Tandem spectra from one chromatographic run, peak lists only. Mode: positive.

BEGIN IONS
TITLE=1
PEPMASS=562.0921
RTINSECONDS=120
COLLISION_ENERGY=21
162.0891 14
203.0857 100
325.6527 14
424.9495 15
487.9151 19
501.8416 13
513.0421 31
515.9478 17
END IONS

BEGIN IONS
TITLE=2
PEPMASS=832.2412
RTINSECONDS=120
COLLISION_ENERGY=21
94.9815 6
221.0842 12
239.0950 11
281.0507 7
285.0086 6
299.0617 16
355.0704 48
359.0276 10
415.0371 7
429.0878 7
488.5513 5
652.7581 6
832.2419 100
END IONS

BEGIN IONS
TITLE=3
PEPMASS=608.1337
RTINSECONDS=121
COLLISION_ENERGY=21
110.8746 37
207.0468 32
212.1871 38
232.7596 31
256.8210 65
285.0498 34
364.9900 33
370.1530 30
377.4204 38
405.9537 40
438.9659 35
452.9836 100
470.9903 60
485.0090 77
608.1345 36
END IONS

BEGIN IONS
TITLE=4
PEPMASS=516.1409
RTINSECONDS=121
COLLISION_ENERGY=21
102.1278 66
166.9229 25
229.2811 25
375.4419 25
427.9478 28
473.3083 26
484.9186 100
END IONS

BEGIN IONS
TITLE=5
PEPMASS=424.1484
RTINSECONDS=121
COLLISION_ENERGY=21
80.9480 41
82.9454 20
127.0335 14
145.8678 16
268.2730 17
308.7619 50
363.0055 30
379.0004 40
392.9242 24
393.0155 92
410.9341 100
411.0266 47
END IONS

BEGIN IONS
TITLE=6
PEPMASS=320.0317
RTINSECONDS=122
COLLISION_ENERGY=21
202.0900 5
257.9965 9
275.0066 6
276.0070 40
277.9860 5
288.0076 8
305.0171 14
306.0179 100
307.0145 5
320.0337 85
END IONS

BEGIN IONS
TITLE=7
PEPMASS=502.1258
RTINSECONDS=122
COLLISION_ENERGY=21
59.0492 88
61.9116 44
88.1121 100
331.0564 44
386.6896 45
462.9066 46
470.9007 66
481.9958 48
483.4053 44
484.3583 52
END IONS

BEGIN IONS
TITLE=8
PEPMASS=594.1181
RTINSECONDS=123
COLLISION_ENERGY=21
206.0171 68
337.3629 68
343.1451 70
413.2464 80
438.9663 100
END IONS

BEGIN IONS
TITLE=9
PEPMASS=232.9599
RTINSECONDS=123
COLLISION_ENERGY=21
50.9209 6
80.9481 12
143.0697 7
189.0058 15
192.9904 8
197.8683 6
201.0059 21
203.0218 20
210.2116 8
215.0208 8
217.0961 6
219.0159 100
END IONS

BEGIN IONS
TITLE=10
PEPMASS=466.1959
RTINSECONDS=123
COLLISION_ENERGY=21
60.0808 100
69.9689 38
74.0965 44
80.9480 48
160.1631 41
410.9366 54
END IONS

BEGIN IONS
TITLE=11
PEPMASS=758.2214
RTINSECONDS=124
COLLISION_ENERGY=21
149.0449 10
167.0554 4
198.0941 2
221.0845 9
225.0427 3
239.0950 6
256.2398 3
281.0513 17
299.0616 31
341.0181 7
344.9760 3
355.0696 16
359.0287 15
384.1902 3
415.0367 13
429.0894 13
503.1070 12
758.2217 100
END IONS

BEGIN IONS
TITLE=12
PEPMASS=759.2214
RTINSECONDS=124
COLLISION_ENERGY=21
149.0448 6
202.0897 4
221.0844 5
239.0947 5
281.0511 12
299.0615 16
300.0625 8
342.0186 6
355.0704 10
356.0700 4
359.0281 11
360.0291 5
415.0363 6
416.0369 7
429.0883 6
430.0886 5
504.1060 5
759.2223 100
END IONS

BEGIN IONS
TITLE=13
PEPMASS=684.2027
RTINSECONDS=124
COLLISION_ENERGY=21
73.0468 10
80.9478 3
149.0447 7
161.9422 3
221.0843 9
225.0424 5
236.8883 3
239.0951 11
281.0516 5
285.0096 5
299.0608 5
341.0177 11
355.0704 23
359.0282 28
429.0882 36
443.9996 4
506.0720 4
684.2026 100
END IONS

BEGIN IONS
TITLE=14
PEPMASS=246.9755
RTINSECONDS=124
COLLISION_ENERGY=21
183.0578 9
202.0899 18
203.0216 15
215.0214 10
232.0366 10
233.0311 100
END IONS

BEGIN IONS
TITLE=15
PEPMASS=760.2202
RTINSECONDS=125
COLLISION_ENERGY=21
142.9157 4
149.0450 6
184.0733 5
239.0960 4
281.0511 8
282.0517 4
299.0618 12
301.0602 4
355.0698 5
359.0286 5
360.0310 4
431.0869 8
505.1082 6
590.9261 13
604.9443 6
692.7790 4
756.9591 4
760.2197 100
END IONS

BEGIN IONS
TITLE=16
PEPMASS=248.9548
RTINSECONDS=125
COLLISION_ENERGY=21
80.9478 38
136.9040 7
162.9496 9
248.9548 100
END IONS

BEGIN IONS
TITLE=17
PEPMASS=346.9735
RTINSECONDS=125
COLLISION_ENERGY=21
260.9912 13
272.9910 8
275.0069 4
276.9861 6
291.0018 98
305.0174 100
309.0124 7
323.0284 6
346.9739 12
END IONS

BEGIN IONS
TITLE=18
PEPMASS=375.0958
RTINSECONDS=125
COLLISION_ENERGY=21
276.9861 17
277.9862 37
291.0021 39
292.0020 100
292.9985 5
310.0121 6
END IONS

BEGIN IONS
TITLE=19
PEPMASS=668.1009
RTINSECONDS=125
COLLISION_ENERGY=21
80.9480 16
154.9937 16
180.9310 14
203.0851 100
227.9667 17
286.1371 17
304.8234 14
512.9498 60
544.9742 25
632.8134 16
643.4742 17
END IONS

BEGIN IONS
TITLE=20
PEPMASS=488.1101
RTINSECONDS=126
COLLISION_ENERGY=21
74.0964 88
80.9479 100
102.0767 63
129.8529 66
139.0111 59
147.9314 62
202.2074 53
397.7930 59
427.9529 61
END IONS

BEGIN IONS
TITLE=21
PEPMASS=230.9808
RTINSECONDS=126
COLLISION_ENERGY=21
168.9983 4
183.0140 4
187.0089 14
199.0089 15
201.0246 20
213.0246 14
217.0195 100
END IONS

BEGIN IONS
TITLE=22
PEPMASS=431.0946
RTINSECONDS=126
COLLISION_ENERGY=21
51.9051 1
80.9480 3
82.9448 1
98.9842 3
111.0100 1
161.9112 1
181.0647 5
257.0960 2
273.0918 2
274.0988 22
311.2936 1
431.0946 100
END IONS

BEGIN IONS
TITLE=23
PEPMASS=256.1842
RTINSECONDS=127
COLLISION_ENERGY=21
80.9478 12
82.9448 5
88.0757 2
194.0093 14
198.8621 4
256.1841 100
END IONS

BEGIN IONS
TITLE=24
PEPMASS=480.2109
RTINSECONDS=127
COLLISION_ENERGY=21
54.0169 73
74.0966 90
80.9480 100
102.1279 63
240.2440 73
306.7627 60
374.3521 61
END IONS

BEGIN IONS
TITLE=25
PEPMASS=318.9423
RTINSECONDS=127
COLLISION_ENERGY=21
203.0849 5
256.9963 8
275.0070 46
276.9861 7
287.0065 7
291.0017 5
305.0175 100
318.9425 8
END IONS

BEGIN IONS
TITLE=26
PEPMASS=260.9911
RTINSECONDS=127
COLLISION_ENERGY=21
78.8780 34
79.9156 35
145.0716 34
184.2178 37
209.9733 32
217.0372 37
247.0479 100
260.9912 65
END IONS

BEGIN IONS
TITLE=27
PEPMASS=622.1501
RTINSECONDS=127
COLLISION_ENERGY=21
67.0786 47
80.0474 50
150.1690 49
161.8270 52
165.2022 47
257.8980 49
410.9332 54
424.9500 100
END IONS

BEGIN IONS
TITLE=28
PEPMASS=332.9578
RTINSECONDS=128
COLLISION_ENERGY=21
256.9961 6
260.9906 6
272.9917 4
275.0070 53
276.9860 58
287.0079 4
291.0018 100
303.0384 17
305.0174 42
309.0119 10
332.9582 47
END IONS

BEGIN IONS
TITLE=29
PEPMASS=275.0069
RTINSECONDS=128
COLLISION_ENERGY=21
75.9849 85
198.9269 86
257.1902 99
260.9908 100
END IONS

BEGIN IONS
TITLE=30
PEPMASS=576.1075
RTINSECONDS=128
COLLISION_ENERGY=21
83.9666 54
91.0940 49
112.0139 54
174.9721 59
410.9347 100
436.4924 59
562.8951 62
END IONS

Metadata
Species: Homo sapiens; human cytomegalovirus
MS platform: Thermo Orbitrap Exploris 240
Preparation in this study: Cells scraped in cold 50% methanol, two chloroform extractions, dried under nitrogen, resuspended in chloroform:methanol:isopropanol 1:1:1. Reversed-phase Kinetex C18 LC, Orbitrap Exploris 240, positive mode.
This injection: treatment: HCMV infection with phosphonoacetic acid; strain: primary human foreskin fibroblasts (HFF); dose: 100 ug/mL; time: 72 hours post infection; method: positive mode, reversed phase C18; material: cultured primary fibroblast cells
Title: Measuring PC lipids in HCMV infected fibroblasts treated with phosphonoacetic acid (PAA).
